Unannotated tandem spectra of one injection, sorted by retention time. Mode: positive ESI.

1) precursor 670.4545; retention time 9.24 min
670.4544 100
365.1093 6
622.0456 5
623.0350 4

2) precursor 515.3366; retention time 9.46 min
375.2167 100
391.2119 63
333.1694 61
235.0958 32
261.1106 32
319.1528 22
219.0999 22
289.1442 19
291.1587 19
392.2167 18
376.2175 18
334.1730 16
317.1733 16
249.1113 15
217.0865 14
307.1521 13
207.1017 9
373.1993 9

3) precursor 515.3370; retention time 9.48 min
375.2176 100
391.2135 83
333.1691 48
235.0965 40
261.1116 31
403.2027 31
376.2198 31
219.1019 30
392.2139 27
289.1421 22
307.1527 19
217.0847 18
373.1992 16
347.1405 16
271.1333 15
315.1604 15
291.1569 14
459.2671 14

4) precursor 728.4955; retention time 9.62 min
728.4988 100
175.1359 7
365.1048 6
505.3374 6

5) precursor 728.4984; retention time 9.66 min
728.4954 100
337.1042 90
338.1083 32
365.1045 16
339.1108 5
447.2939 5

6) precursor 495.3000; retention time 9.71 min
495.3011 100
336.8027 4

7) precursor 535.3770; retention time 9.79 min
343.1902 100
365.1069 67
221.0802 46
344.1960 27
277.1430 23
203.0671 17
325.1749 16
285.1458 15
341.2090 14
366.1107 14
275.1270 11
326.1884 9
282.2754 8
219.1021 8
278.1512 7
381.8073 6
367.1111 6
426.7933 6

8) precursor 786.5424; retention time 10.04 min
184.0731 100
786.5391 35
185.0734 4

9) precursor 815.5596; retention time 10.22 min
815.5610 100
184.0728 30
337.1043 9
365.1101 7
447.2935 4
563.3735 4
505.3394 4
215.1465 3
175.1324 3

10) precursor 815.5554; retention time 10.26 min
815.5599 100
184.0744 23
365.1057 14
337.1087 9
284.8168 5
186.1204 4
175.1364 3
505.3410 3

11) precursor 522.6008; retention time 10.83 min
522.5967 100
190.9020 10
365.1077 3
270.3168 2

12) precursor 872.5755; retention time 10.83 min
872.5756 100
365.1057 27
190.9027 12
707.4547 5
475.2824 5
417.2460 4
366.1035 4
649.4133 3
157.1201 3
527.1592 3
870.0979 3
367.1132 2
650.4075 2
87.0413 2

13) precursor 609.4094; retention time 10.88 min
609.4139 100
365.1062 6

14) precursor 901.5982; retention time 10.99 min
901.5958 100
823.5391 5
707.4559 5
365.1057 4
87.0419 4
337.1057 4
533.3306 4
591.3714 4
203.1281 3
649.4127 3
765.4877 3
899.1339 3
417.2393 2
881.5793 2
899.0911 2
200.1223 2
591.3316 2
708.4495 2

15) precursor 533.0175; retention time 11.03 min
365.1059 100
531.4868 14
366.1095 11
336.8015 6
381.7970 6
203.0546 5

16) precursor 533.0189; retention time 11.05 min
365.1044 100
531.4850 44
366.1108 14
381.7986 5
426.7928 4

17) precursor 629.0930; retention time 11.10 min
629.0918 100
365.1034 12
438.2902 6
467.3136 4
438.8009 3
390.2532 3

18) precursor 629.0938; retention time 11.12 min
629.0906 100
365.1052 12
190.9012 7
505.3343 4
389.2511 3

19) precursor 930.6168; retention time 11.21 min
930.6170 100
365.1075 12
190.9032 5
649.4248 5
591.3737 5
928.1492 5
417.2496 4
928.6450 4
337.1028 4
707.4569 3
200.1216 3
258.1659 3
476.2861 3
475.2905 3
765.4904 3
823.5455 2
99.0764 2

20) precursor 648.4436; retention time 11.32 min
648.4425 100
337.1043 64
338.1078 9
365.1095 8
621.4166 7
351.2314 6
438.2820 5
203.0517 4
467.3102 4
322.2044 4
438.7838 4
632.4235 4
389.2472 3

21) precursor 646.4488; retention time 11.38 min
337.1069 100
365.1039 34
632.4184 24
423.2664 19
389.2453 17
447.2860 17
132.9898 15

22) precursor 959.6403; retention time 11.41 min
959.6374 100
365.1075 6
475.2914 6
591.3705 5
707.4555 5
765.4931 4
87.0465 3
649.4136 3
417.2433 3
882.5734 3
957.6581 3

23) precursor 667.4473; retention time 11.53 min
667.4471 100
365.1031 22
158.9628 5
505.3364 4
134.9980 4

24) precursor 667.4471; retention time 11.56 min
667.4465 100
365.1055 10
475.2883 4
394.2394 4
481.3045 4
651.7604 4
423.2649 3
158.9603 3
510.3355 3
311.2870 3
268.8210 3
539.3589 3
366.1074 3
568.8835 3
651.4406 3
505.3384 3

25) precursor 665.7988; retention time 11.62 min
365.1078 100
496.3219 58
158.9628 51
134.9994 44
527.1612 42
663.4731 38
467.8080 32
662.7527 28
475.2841 28

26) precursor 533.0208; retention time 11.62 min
365.1057 100
366.1089 14
426.7992 5
531.3983 5
367.1107 5
90.9764 5
132.9884 4

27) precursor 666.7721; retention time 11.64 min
666.7695 100
365.1051 42
409.2698 13
651.7722 10
447.2936 8
527.1542 8
366.1100 7

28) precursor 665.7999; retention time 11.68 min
495.2672 100
365.1033 71
607.3915 59
551.3254 58
496.2695 41
337.1091 41
135.0003 38
663.4562 36
505.3391 34
439.2020 34
552.3248 34
394.7429 24
651.4132 24
641.4332 24
527.1525 23

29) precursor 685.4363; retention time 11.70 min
685.4354 100
685.2549 1

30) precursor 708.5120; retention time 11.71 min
551.3315 100
663.4528 85
607.3926 80
495.2665 67
664.4558 44
608.3911 42
552.3314 35
496.2708 22
365.1050 10
439.2044 9
609.3946 9
665.4628 7
708.5049 6
553.3342 6
365.1387 5
705.4661 5

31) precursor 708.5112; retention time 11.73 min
607.3900 100
551.3301 81
663.4536 71
495.2644 50
664.4604 43
552.3339 37
608.4000 33
496.2722 23
365.1003 15
553.3362 12
705.4675 10
365.1335 10
203.0557 8
366.1448 8
439.1997 7
609.4056 6
665.4583 5
706.1209 5

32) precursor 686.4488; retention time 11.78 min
686.4481 100
337.1064 5
671.1274 5
683.4364 4
533.3281 4
365.1075 4
475.2890 4
452.2798 3
394.2390 3
684.4404 3
649.4126 3

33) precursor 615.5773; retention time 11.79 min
615.5799 100
365.1067 3

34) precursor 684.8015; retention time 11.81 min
671.1191 100
670.7856 83
533.3364 77
481.3048 66
481.8140 66
591.3873 64
475.2888 57
365.1035 46
539.3500 44

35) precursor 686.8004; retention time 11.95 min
686.8005 100
679.4617 9
683.4250 6
380.2457 4
365.1078 4
337.1026 4

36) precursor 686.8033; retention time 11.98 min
686.8003 100
525.3551 5
481.3036 4

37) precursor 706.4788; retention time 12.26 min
706.4824 100
365.1346 17
365.1113 15
337.1024 4
409.2684 4
496.3317 3

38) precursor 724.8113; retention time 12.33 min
724.8069 100
685.4273 9
423.2648 9
709.4673 6
481.3035 6
394.2370 6
706.1481 6

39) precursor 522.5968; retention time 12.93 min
522.5977 100
522.5082 4

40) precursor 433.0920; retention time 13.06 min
365.1054 100
158.9630 31
226.9512 22
90.9764 18
366.1070 15
184.8901 11
203.0528 5
177.0137 5

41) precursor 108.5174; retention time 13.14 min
57.9378 100
97.0090 80
99.9480 56
101.9482 54
88.0038 33
106.0165 30
98.9653 22
92.9458 21
87.0044 21

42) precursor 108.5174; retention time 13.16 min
99.9482 100
90.9485 36
57.9377 30
87.0045 29
97.0072 22
96.0097 17
72.9364 17
88.0053 16
55.9369 11
106.0143 10
98.0063 8

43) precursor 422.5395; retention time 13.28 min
131.0000 100
149.0111 76
167.0211 39
112.9900 15

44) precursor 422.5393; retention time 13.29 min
149.0120 100
131.0030 51
167.0227 24
98.9765 13
245.9344 11
290.9248 10
153.0067 10
118.9966 10

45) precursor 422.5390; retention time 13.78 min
149.0120 100
131.0017 99
167.0229 26
415.9759 26
393.9679 21

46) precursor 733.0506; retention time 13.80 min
622.0274 100
644.0153 62
377.0186 55
149.0104 29
131.0013 27
115.0369 12
623.0366 11
386.0244 10
602.0082 9

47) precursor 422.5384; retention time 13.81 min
149.0123 100
130.9995 98
167.0203 77
98.9752 36
284.9713 33

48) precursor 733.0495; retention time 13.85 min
622.0264 100
644.0137 85
377.0156 31
149.0126 21
167.0219 20
130.9978 16
641.0013 13
645.0198 11
602.0241 11
115.0404 9

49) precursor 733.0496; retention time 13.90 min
622.0287 100
644.0128 86
149.0122 36
377.0162 34
167.0207 20
131.0016 15
623.0262 15

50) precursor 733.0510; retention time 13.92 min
622.0308 100
377.0174 64
644.0099 60
131.0023 45
149.0129 44
167.0236 33
623.0309 19
602.0216 16
376.4580 14
386.0210 12

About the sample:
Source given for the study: food metagenome
Mass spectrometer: maXis
Study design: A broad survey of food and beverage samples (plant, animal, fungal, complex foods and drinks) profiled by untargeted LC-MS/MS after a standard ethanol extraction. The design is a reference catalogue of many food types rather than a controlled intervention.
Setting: liquid
Food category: beverage_alcoholic
Material: beverage
Extract: ethanol-water (9:1)
Method: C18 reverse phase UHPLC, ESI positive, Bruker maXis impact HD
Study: GFOP - Food - Beverage - Data set 1
